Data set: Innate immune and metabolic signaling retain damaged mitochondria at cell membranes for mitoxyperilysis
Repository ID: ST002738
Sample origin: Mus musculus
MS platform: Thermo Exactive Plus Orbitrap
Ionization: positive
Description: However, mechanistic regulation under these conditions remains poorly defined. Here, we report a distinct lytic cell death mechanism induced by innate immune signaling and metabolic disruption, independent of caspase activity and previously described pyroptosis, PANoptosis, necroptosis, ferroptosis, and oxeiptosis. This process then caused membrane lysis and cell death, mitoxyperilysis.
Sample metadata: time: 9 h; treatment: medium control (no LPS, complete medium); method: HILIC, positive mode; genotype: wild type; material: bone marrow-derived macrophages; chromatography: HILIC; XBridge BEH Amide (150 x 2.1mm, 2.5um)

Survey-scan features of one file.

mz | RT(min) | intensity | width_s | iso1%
898.591 | 16.30 | 8.4e5 | 13 | -
479.012 | 16.30 | 8.3e5 | 18 | -
281.053 | 16.30 | 6.6e5 | 11 | -
91.622 | 16.30 | 5.2e5 | 18 | -
507.031 | 16.30 | 4.1e5 | 9 | -
768.551 | 16.34 | 1.8e6 | 7 | 63
891.555 | 16.34 | 1.5e6 | 11 | -
777.079 | 16.34 | 7.7e5 | 13 | -
140.068 | 16.37 | 1.3e6 | 9 | -
263.136 | 16.37 | 5.7e5 | 25 | -
207.099 | 16.37 | 2.7e5 | 34 | -
227.125 | 16.37 | 2.4e5 | 18 | -
84.123 | 16.37 | 2.1e5 | 11 | -
720.514 | 16.41 | 2.6e6 | 41 | -
203.052 | 16.41 | 6.7e5 | 11 | -
656.965 | 16.41 | 6.3e5 | 52 | -
526.963 | 16.41 | 5.2e5 | 34 | -
597.511 | 16.41 | 3.5e5 | 18 | -
573.968 | 16.41 | 3.1e5 | 23 | -
194.134 | 16.41 | 2.7e5 | 22 | -
736.971 | 16.45 | 1.6e6 | 52 | -
146.019 | 16.45 | 1.3e6 | 20 | -
202.068 | 16.45 | 9.7e5 | 9 | -
871.994 | 16.45 | 9.5e5 | 34 | -
831.495 | 16.45 | 4.7e5 | 11 | -
754.005 | 16.45 | 4.4e5 | 14 | -
690.967 | 16.45 | 3.3e5 | 20 | -
608.965 | 16.45 | 3.3e5 | 16 | -
90.639 | 16.45 | 2.7e5 | 11 | -
319.260 | 16.45 | 2.5e5 | 11 | -
771.972 | 16.45 | 2.5e5 | 45 | -
173.985 | 16.45 | 2.4e5 | 9 | -
827.993 | 16.45 | 2.2e5 | 23 | -
189.002 | 16.45 | 2.1e5 | 88 | -
678.476 | 16.45 | 2.0e5 | 14 | -
490.962 | 16.49 | 2.6e6 | 61 | 15
500.991 | 16.49 | 2.5e6 | 77 | 14
80.948 | 16.49 | 1.6e6 | 23 | -
738.967 | 16.49 | 6.0e5 | 36 | -
718.976 | 16.49 | 3.8e5 | 11 | -
